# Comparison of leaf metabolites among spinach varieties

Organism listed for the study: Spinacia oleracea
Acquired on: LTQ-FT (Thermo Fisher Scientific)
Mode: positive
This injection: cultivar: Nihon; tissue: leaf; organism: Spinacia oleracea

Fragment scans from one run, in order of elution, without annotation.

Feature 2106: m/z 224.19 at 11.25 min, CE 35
207.13(100)
183.03(97)
165.25(52)
208.20(33)
178.25(25)
206.07(21)
200.93(13)
153.32(12)
195.80(11)
177.47(11)
154.20(7)
215.74(7)
136.31(7)
192.82(5)
190.26(5)
140.22(4)
164.20(4)
166.34(4)
197.38(3)
86.55(3)
93.18(3)

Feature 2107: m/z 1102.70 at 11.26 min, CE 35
666.23(100)
665.26(41)
1084.58(33)
486.24(20)
648.28(20)
1044.38(19)
647.24(15)
339.04(8)
485.18(7)
607.62(6)
608.45(6)
391.22(6)
620.60(4)
487.15(4)
599.36(4)
892.43(4)
1074.62(4)
505.41(4)
536.11(4)
514.41(4)
891.50(3)

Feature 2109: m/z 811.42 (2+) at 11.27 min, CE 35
736.93(100)
680.25(40)
788.47(16)
1165.56(15)
666.21(12)
722.82(12)
680.88(8)
1066.50(6)
1164.45(5)
1222.55(5)
793.75(5)
1166.55(5)
727.76(4)
728.55(4)
1065.50(4)
723.64(3)

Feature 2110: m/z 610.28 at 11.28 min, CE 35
398.26(100)
449.29(90)
397.23(65)
448.19(61)
578.27(36)
195.17(15)
437.16(13)
366.25(11)
368.17(10)
577.36(10)
369.35(10)
436.15(9)
236.23(8)
365.30(8)
196.19(5)
592.18(4)
337.29(4)
174.34(4)
237.33(4)

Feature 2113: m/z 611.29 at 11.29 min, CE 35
399.25(100)
450.15(98)
398.20(78)
449.21(63)
579.35(48)
397.15(38)
448.22(26)
195.29(14)
438.15(11)
437.26(10)
369.24(10)
196.18(9)
367.22(8)
236.09(8)
366.23(7)
370.24(7)
436.26(6)
365.11(6)
197.33(5)
368.16(5)
594.36(5)
593.23(4)

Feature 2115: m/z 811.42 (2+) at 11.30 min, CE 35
736.77(100)
680.21(54)
737.44(29)
1165.50(20)
722.81(18)
788.53(18)
666.24(14)
680.94(14)
793.22(9)
1222.57(8)
728.18(8)
1164.49(8)
794.06(6)
1066.46(6)
723.50(5)
1166.52(5)
666.91(5)
1223.45(4)
995.58(3)
1221.70(3)
1065.48(3)
308.32(3)

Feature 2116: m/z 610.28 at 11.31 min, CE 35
449.30(100)
398.24(91)
397.23(46)
448.19(44)
578.34(34)
195.16(16)
366.24(12)
437.28(12)
369.34(9)
365.18(8)
196.18(8)
436.25(8)
236.23(7)
368.35(6)
577.59(6)
593.25(5)
237.25(5)
435.20(3)

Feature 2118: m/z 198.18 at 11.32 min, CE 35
181.05(100)
152.26(36)
83.27(36)
97.29(34)
180.10(26)
107.19(25)
121.34(24)
95.26(22)
100.28(20)
114.28(19)
81.21(18)
128.20(16)
93.26(15)
69.26(14)
79.38(11)
125.19(11)
111.39(11)
86.23(10)
157.02(4)

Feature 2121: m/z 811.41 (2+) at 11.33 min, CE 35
736.76(100)
680.21(55)
737.45(34)
1165.52(21)
788.39(19)
666.34(19)
680.99(14)
722.78(12)
793.56(11)
1164.49(8)
728.05(7)
1166.63(7)
1222.48(7)
723.50(6)
1066.50(6)
1065.46(5)
1221.56(4)
308.21(4)
1223.50(3)
995.43(3)
794.38(3)

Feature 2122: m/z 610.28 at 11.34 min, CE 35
398.26(100)
449.29(98)
448.17(95)
397.25(91)
578.26(34)
195.07(21)
577.30(16)
366.26(16)
437.18(15)
369.29(13)
368.19(11)
236.25(10)
365.20(10)
436.21(10)
196.05(8)
592.27(5)
435.51(5)
174.19(4)
224.29(3)
337.22(3)
237.29(3)
593.18(3)

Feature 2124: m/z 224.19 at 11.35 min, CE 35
207.15(100)
182.89(97)
165.17(34)
208.22(16)
178.18(12)
206.05(11)
93.30(9)
121.14(8)
215.02(6)
188.14(6)
137.27(5)
202.36(5)
118.37(5)
126.44(5)
154.26(5)
200.97(4)
196.08(4)
95.54(3)
194.65(3)
197.26(3)
168.28(3)

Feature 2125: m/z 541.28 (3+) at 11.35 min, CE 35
736.53(100)
491.45(13)
509.67(8)
680.00(6)
497.98(5)
525.36(5)

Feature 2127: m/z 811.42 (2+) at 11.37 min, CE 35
736.87(100)
680.23(41)
788.55(22)
1165.51(19)
680.99(12)
666.20(12)
722.96(11)
793.50(9)
1066.59(8)
1164.47(6)
1222.50(6)
1166.59(6)
794.19(5)
666.98(5)
728.04(5)
737.91(5)
1221.64(4)

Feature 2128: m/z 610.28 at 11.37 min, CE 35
398.24(100)
449.16(100)
448.20(53)
397.24(45)
578.23(35)
195.15(15)
366.20(13)
369.25(11)
437.21(11)
436.17(9)
236.24(8)
365.14(7)
368.22(6)
196.20(5)
337.02(5)
577.34(4)
592.12(4)
237.29(3)

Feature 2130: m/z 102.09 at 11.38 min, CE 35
81.71(100)
90.55(23)
60.38(5)
74.23(4)

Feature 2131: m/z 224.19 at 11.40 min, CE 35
183.00(100)
207.26(79)
165.18(42)
178.29(22)
196.12(21)
206.50(19)
208.09(15)
154.29(14)
201.01(7)
121.27(6)
201.91(5)
168.23(4)
153.21(4)
175.14(4)
162.44(4)
173.23(3)

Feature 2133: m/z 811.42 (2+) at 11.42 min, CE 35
736.76(100)
680.22(54)
737.48(31)
1165.50(20)
788.27(17)
666.38(16)
722.99(16)
681.00(15)
1066.42(9)
1164.47(9)
727.89(9)
1222.55(7)
788.94(7)
1166.60(7)
793.90(7)
793.17(6)
995.43(5)
1065.42(4)
1223.61(4)
1221.51(4)
728.71(3)
1067.51(3)

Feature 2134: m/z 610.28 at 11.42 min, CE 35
449.18(100)
398.25(91)
448.17(53)
397.28(49)
578.22(32)
366.31(15)
195.13(15)
437.23(13)
369.17(9)
436.13(8)
365.25(7)
236.15(6)
196.14(5)
435.34(5)
368.13(5)
577.53(5)
592.11(4)
224.21(3)

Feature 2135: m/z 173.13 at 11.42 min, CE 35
155.11(100)
145.18(63)
156.19(60)
132.17(41)
127.15(38)
164.21(32)
150.29(32)
117.28(19)
130.34(19)
131.23(18)
115.22(15)
59.30(15)
129.10(11)
143.20(11)
144.32(10)
113.25(10)
114.21(6)
158.35(6)
99.46(6)
100.46(6)
77.19(5)
90.60(5)

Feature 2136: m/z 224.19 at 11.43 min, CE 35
207.13(100)
183.09(73)
165.20(45)
178.24(29)
196.21(17)
200.88(17)
215.26(14)
205.87(14)
121.26(12)
208.18(11)
217.54(10)
166.23(9)
190.00(9)
124.03(6)
178.96(5)
189.07(5)
154.25(5)
163.61(5)
201.57(4)
188.05(4)
168.53(4)
197.21(4)

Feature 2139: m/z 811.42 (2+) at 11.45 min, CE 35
736.70(100)
680.18(50)
737.42(21)
788.24(15)
666.10(14)
1165.47(13)
722.71(12)
681.01(11)
1164.48(10)
793.50(10)
1222.56(7)
1065.50(6)
1066.49(6)
1221.53(5)
727.77(4)
666.92(4)
1166.45(4)
723.49(4)
789.02(4)
995.40(3)

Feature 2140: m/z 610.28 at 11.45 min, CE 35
448.18(100)
397.20(94)
449.17(54)
398.18(51)
577.25(19)
195.17(18)
578.26(17)
436.21(14)
365.24(12)
368.23(9)
366.18(8)
236.19(8)
437.17(6)
369.18(5)
592.19(4)
196.13(3)

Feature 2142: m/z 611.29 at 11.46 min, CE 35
450.21(100)
399.31(85)
398.24(80)
449.25(65)
579.31(43)
397.20(39)
448.28(31)
438.15(19)
367.23(14)
366.26(12)
196.15(11)
195.18(10)
437.09(10)
369.22(9)
237.27(8)
365.26(7)
370.34(7)
436.14(7)
578.12(7)
593.18(6)
368.21(6)
236.24(6)

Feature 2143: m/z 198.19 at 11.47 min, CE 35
181.08(100)
152.27(35)
97.31(20)
83.28(16)
180.10(13)
107.29(12)
81.28(11)
121.28(11)
95.25(9)
69.37(9)
93.24(9)
111.24(8)
114.24(8)
157.16(7)
125.25(6)
100.23(6)
79.33(5)
72.37(4)
86.36(4)

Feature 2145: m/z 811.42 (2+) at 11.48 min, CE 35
736.73(100)
680.18(66)
737.36(39)
788.47(25)
1165.52(19)
666.25(18)
722.84(17)
680.94(13)
793.65(12)
1066.48(12)
1164.52(10)
1222.51(9)
727.98(7)
1166.62(7)
723.66(4)
737.96(4)
995.57(4)
728.89(4)
667.07(4)
794.33(4)
1221.50(4)
1223.61(3)

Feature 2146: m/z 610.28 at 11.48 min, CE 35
449.18(100)
398.28(94)
448.17(50)
397.22(39)
578.30(35)
437.09(15)
195.12(14)
366.19(14)
369.26(8)
196.13(8)
365.09(7)
436.25(7)
236.15(6)
237.16(5)
368.21(5)
592.19(5)
593.12(4)
367.39(3)

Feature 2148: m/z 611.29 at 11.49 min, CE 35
450.15(100)
399.25(91)
449.16(75)
398.17(62)
579.29(48)
397.20(29)
448.15(19)
438.18(14)
195.12(13)
368.26(10)
437.15(9)
367.20(9)
366.22(8)
196.16(8)
593.24(7)
578.55(7)
236.13(6)
369.23(6)
594.33(5)
436.21(4)
237.19(4)
370.27(4)

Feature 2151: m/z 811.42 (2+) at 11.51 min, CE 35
736.92(100)
680.45(42)
1165.52(16)
788.52(16)
666.19(12)
722.76(11)
679.78(10)
793.71(8)
727.99(7)
1164.47(6)
1222.52(6)
1166.52(5)
1066.51(5)
1065.59(4)
737.86(3)
681.38(3)
723.45(3)

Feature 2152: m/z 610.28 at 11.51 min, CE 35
398.22(100)
449.22(83)
448.22(56)
397.24(44)
578.24(27)
195.12(14)
366.23(13)
436.20(9)
437.20(9)
369.20(9)
236.20(8)
365.25(7)
577.64(6)
196.26(6)
368.42(5)
434.91(4)
237.17(4)
592.24(3)
174.15(3)

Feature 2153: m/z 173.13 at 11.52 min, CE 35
155.03(100)
156.13(56)
131.30(50)
145.22(39)
127.13(29)
132.24(25)
130.33(21)
59.39(19)
149.98(15)
143.10(13)
113.26(12)
115.11(12)
163.71(11)
164.41(11)
117.28(11)
129.13(8)
95.16(7)
116.29(5)
79.27(4)
147.46(4)
86.25(4)
141.26(4)

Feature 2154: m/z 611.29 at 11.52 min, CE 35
450.24(100)
399.23(80)
449.21(74)
398.23(73)
397.25(47)
579.19(39)
448.17(27)
195.14(15)
367.17(11)
370.15(11)
438.16(11)
196.11(11)
369.19(10)
437.21(9)
366.20(9)
436.34(7)
593.09(7)
237.25(6)
368.24(6)
236.20(5)
365.20(5)
197.24(4)

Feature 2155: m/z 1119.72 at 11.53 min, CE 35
927.24(100)

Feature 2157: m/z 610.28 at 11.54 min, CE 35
449.29(100)
398.22(91)
397.25(68)
448.17(65)
578.29(34)
195.14(19)
366.30(13)
436.21(10)
437.22(9)
369.26(8)
577.32(6)
365.21(6)
368.19(6)
236.13(6)
196.25(5)
224.22(4)
237.20(3)
592.20(3)

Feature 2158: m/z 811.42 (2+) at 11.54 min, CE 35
736.87(100)
680.24(44)
788.46(24)
1165.49(17)
680.98(14)
666.23(13)
722.73(12)
793.60(8)
1066.50(7)
728.05(7)
1164.48(7)
1222.55(6)
1166.56(5)
1065.54(4)
995.65(4)
794.29(4)
666.97(4)

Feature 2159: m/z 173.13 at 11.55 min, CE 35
155.10(100)
156.15(58)
145.21(49)
131.23(43)
163.73(29)
132.11(25)
130.31(25)
59.26(19)
113.14(17)
127.23(16)
117.37(15)
143.29(10)
150.23(9)
114.22(9)
160.05(9)
99.42(8)
152.01(8)
115.25(8)
116.35(7)
101.27(7)
141.28(7)
89.36(7)

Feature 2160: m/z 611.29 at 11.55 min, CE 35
450.16(100)
398.23(90)
399.29(79)
449.18(76)
397.16(36)
579.32(35)
448.23(27)
195.16(15)
438.21(13)
437.21(12)
367.16(12)
236.19(10)
196.19(10)
436.46(10)
578.33(8)
366.16(8)
368.12(7)
369.27(7)
370.21(7)
593.14(6)
562.19(6)
365.21(6)

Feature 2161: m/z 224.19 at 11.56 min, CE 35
183.05(100)
207.26(94)
165.27(78)
206.15(41)
208.24(16)
177.92(14)
201.05(11)
136.29(11)
167.88(10)
196.12(10)
214.45(9)
153.29(8)
179.27(8)
195.51(7)
124.17(7)
138.17(6)
93.42(6)
109.47(6)
188.76(5)
151.96(5)
209.57(5)
160.44(4)

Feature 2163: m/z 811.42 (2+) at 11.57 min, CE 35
736.78(100)
680.23(60)
737.45(31)
788.53(23)
680.88(19)
1165.52(18)
722.90(16)
666.18(13)
793.51(9)
1066.39(9)
1164.57(8)
1222.50(8)
1166.47(5)
667.11(5)
1223.52(4)
995.41(4)
1065.36(4)
727.70(3)

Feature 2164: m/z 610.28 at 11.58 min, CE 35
449.16(100)
398.21(95)
448.20(68)
397.28(62)
578.29(29)
195.19(17)
366.28(14)
436.25(10)
437.24(8)
236.19(8)
369.22(8)
368.13(7)
365.25(7)
196.21(6)
577.30(6)
593.20(4)
237.22(3)
349.24(3)

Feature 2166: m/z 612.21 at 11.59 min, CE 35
399.27(100)
398.27(99)
450.22(88)
449.27(73)
400.37(58)
451.26(51)
397.19(36)
580.20(28)
579.30(28)
194.98(18)
594.07(18)
448.12(17)
370.24(13)
197.20(12)
437.34(11)
438.23(11)
367.18(11)
366.07(10)
369.15(10)
439.20(7)
174.25(7)
368.18(6)

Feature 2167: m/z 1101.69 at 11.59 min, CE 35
666.37(100)
665.29(77)
1084.59(61)
1044.51(41)
647.43(36)
485.18(31)
648.41(29)
486.27(21)
892.58(18)
608.25(16)
607.21(13)
515.31(12)
536.09(12)
893.40(10)
971.40(10)
391.03(9)
339.32(8)
876.46(8)
487.29(7)
340.24(7)
746.20(6)
970.44(6)

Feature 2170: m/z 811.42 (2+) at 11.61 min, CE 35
736.87(100)
680.47(45)
1165.48(17)
666.40(15)
788.54(13)
722.64(10)
679.77(9)
1164.40(8)
1222.53(6)
728.09(6)
1066.43(6)
737.88(5)
793.76(5)
723.46(4)
1166.58(4)
1221.72(4)
1065.61(4)

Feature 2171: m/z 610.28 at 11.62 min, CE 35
449.18(100)
398.31(95)
448.18(59)
397.22(50)
578.34(34)
195.14(15)
366.29(14)
369.31(11)
437.14(9)
196.22(8)
436.15(8)
365.21(7)
236.17(6)
368.13(5)
577.30(5)
561.08(4)
593.30(3)
224.12(3)
592.40(3)

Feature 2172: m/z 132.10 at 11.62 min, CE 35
86.26(100)

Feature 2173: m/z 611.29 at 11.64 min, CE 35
399.23(100)
450.24(94)
449.17(71)
398.23(71)
579.28(44)
397.25(34)
448.26(21)
367.31(13)
195.08(13)
438.22(10)
437.15(8)
593.12(8)
196.06(8)
369.35(8)
366.31(7)
594.09(7)
578.11(6)
370.32(6)
365.26(6)
197.10(6)
237.30(5)
236.17(5)

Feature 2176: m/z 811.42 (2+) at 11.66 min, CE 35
736.80(100)
680.22(56)
737.41(34)
788.52(24)
1165.53(21)
723.01(19)
666.16(14)
680.92(14)
1066.57(10)
1222.63(10)
793.78(10)
1164.53(9)
728.00(7)
1065.54(7)
738.04(7)
1166.53(6)
995.52(6)
1221.74(4)
666.86(4)
1223.63(4)
994.52(3)

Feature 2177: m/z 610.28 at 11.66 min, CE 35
398.31(100)
449.20(92)
448.18(70)
397.22(62)
578.29(37)
195.11(14)
366.27(14)
437.17(13)
369.31(11)
436.13(11)
365.19(8)
368.21(7)
196.21(6)
236.18(5)
593.39(5)
577.27(5)
592.23(5)
224.17(3)

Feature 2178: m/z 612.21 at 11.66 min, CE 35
450.16(100)
398.23(72)
399.21(52)
451.15(38)
400.27(36)
449.21(32)
397.18(26)
580.28(19)
579.34(17)
438.18(16)
195.18(12)
437.18(10)
369.40(10)
448.10(10)
236.30(9)
367.22(8)
196.23(8)
366.27(7)
593.56(6)
594.26(6)
370.24(6)
197.29(5)

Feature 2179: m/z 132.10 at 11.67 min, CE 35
86.26(100)

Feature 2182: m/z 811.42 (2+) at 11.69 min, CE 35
736.77(100)
680.21(50)
737.38(29)
1165.47(22)
788.34(17)
666.30(15)
680.91(15)
723.18(11)
1222.49(9)
728.12(9)
1066.49(8)
1166.48(7)
793.21(7)
1164.46(7)
794.03(6)
788.95(5)
722.54(4)
1221.52(4)
1065.41(4)
802.08(4)
995.45(4)
666.98(4)

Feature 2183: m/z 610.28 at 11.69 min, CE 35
398.25(100)
449.19(98)
448.17(64)
397.22(61)
578.29(35)
195.14(15)
366.19(14)
369.29(12)
437.16(10)
436.21(9)
577.50(8)
365.10(7)
368.24(7)
236.18(5)
196.16(5)
592.34(4)
237.22(4)
593.30(3)
435.40(3)
349.26(3)

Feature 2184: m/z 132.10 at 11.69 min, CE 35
86.26(100)

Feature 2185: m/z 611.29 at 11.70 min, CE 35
450.18(100)
399.16(85)
449.26(77)
398.24(66)
397.25(40)
579.39(39)
448.25(22)
437.18(14)
438.16(12)
196.11(12)
195.16(11)
366.21(10)
369.24(9)
578.38(8)
367.16(8)
370.22(8)
236.20(7)
368.22(6)
594.35(6)
237.25(6)
436.10(6)
197.23(5)

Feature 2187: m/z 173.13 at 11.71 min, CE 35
155.20(100)
132.16(83)
145.15(80)
156.24(72)
131.25(53)
164.39(45)
127.11(34)
86.22(27)
116.62(27)
130.32(25)
117.38(25)
113.13(21)
114.42(20)
129.18(18)
152.31(18)
77.20(17)
88.86(13)
150.79(11)
90.19(11)
59.33(11)
143.13(9)
95.22(7)

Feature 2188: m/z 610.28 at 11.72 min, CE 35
449.22(100)
398.27(96)
448.23(73)
397.24(64)
578.25(40)
195.12(16)
366.27(15)
437.15(12)
436.11(10)
369.30(10)
365.16(9)
368.27(8)
236.14(8)
577.24(7)
237.24(6)
196.13(6)
593.25(5)
592.32(3)
381.22(3)
434.25(3)

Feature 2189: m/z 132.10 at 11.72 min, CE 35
86.28(100)

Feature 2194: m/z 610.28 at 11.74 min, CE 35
448.21(100)
449.19(94)
397.23(94)
398.20(92)
578.30(29)
195.10(21)
577.21(18)
436.18(16)
366.21(13)
437.27(12)
365.19(11)
368.18(10)
369.18(9)
236.19(9)
196.17(6)
592.31(5)
174.22(4)
434.14(4)
593.33(3)

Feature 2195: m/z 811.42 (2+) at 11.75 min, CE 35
736.72(100)
680.18(60)
737.38(39)
788.53(25)
680.85(23)
1165.49(22)
666.18(18)
722.74(18)
1222.47(11)
793.57(9)
1164.50(8)
723.44(8)
1066.52(7)
794.36(7)
728.13(6)
1166.58(6)
1065.47(6)
666.83(5)
1221.41(4)
1223.60(3)
995.57(3)

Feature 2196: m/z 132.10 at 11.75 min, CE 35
86.25(100)

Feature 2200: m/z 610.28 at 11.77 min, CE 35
449.21(100)
398.27(95)
448.23(57)
397.19(47)
578.30(41)
195.08(17)
366.22(16)
437.27(11)
369.25(11)
436.24(8)
365.25(7)
196.12(7)
236.11(5)
368.20(5)
237.22(4)
593.23(4)
435.11(4)
337.24(3)
577.32(3)

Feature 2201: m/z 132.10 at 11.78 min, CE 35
86.26(100)

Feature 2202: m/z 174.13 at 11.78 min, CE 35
153.20(100)
164.63(39)
161.91(10)
151.80(8)
132.21(6)
156.12(5)
150.87(4)
146.13(3)
128.47(3)

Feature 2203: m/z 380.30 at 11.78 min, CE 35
311.89(100)
249.02(13)
